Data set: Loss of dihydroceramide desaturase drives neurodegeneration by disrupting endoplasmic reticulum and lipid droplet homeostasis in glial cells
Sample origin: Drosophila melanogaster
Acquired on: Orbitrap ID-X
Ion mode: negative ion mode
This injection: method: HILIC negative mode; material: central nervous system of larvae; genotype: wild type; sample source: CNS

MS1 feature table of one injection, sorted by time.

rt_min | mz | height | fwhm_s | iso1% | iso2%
11.33 | 137.036 | 4.2e3 | 42 | - | -
11.33 | 138.031 | 4.2e3 | 10 | - | -
11.33 | 141.030 | 3.9e3 | 25 | - | -
11.33 | 374.879 | 3.3e3 | 45 | - | -
11.33 | 144.020 | 3.1e3 | 77 | - | -
11.33 | 144.057 | 2.9e3 | 19 | - | -
11.33 | 200.953 | 2.5e3 | 43 | - | -
11.33 | 392.877 | 2.3e3 | 46 | - | -
11.33 | 414.859 | 1.9e3 | 33 | - | -
11.36 | 173.494 | 4.6e3 | 23 | - | -
11.36 | 146.036 | 2.2e3 | 64 | - | -
11.39 | 78.959 | 6.6e3 | 14 | - | -
11.39 | 125.900 | 5.4e3 | 49 | - | -
11.39 | 94.030 | 3.0e3 | 10 | - | -
11.39 | 394.874 | 2.6e3 | 14 | - | -
11.39 | 137.940 | 2.5e3 | 19 | - | -
11.42 | 83.025 | 2.6e4 | 42 | - | -
11.42 | 91.030 | 2.2e4 | 12 | - | -
11.42 | 101.024 | 7.9e3 | 161 | - | -
11.42 | 171.103 | 3.4e3 | 17 | - | -
11.42 | 120.057 | 3.1e3 | 17 | - | -
11.42 | 123.056 | 2.3e3 | 19 | - | -
11.42 | 724.833 | 1.9e3 | 44 | - | -
11.46 | 74.025 | 2.2e4 | 8 | - | -
11.46 | 176.961 | 4.7e3 | 70 | - | -
11.46 | 87.045 | 3.7e3 | 56 | - | -
11.46 | 112.040 | 3.0e3 | 29 | - | -
11.46 | 115.051 | 2.3e3 | 15 | - | -
11.49 | 105.046 | 2.7e3 | 14 | - | -
11.49 | 215.937 | 2.6e3 | 54 | - | -
11.49 | 101.036 | 1.9e3 | 75 | - | -
11.49 | 165.030 | 1.9e3 | 58 | - | -
11.52 | 372.903 | 1.5e4 | 46 | - | -
11.52 | 92.025 | 9.3e3 | 312 | - | -
11.52 | 548.869 | 6.9e3 | 46 | - | -
11.52 | 138.031 | 4.4e3 | 19 | - | -
11.52 | 117.019 | 4.3e3 | 21 | - | -
11.52 | 133.041 | 3.9e3 | 17 | - | -
11.52 | 136.051 | 3.1e3 | 8 | - | -
11.52 | 127.051 | 3.0e3 | 10 | - | -
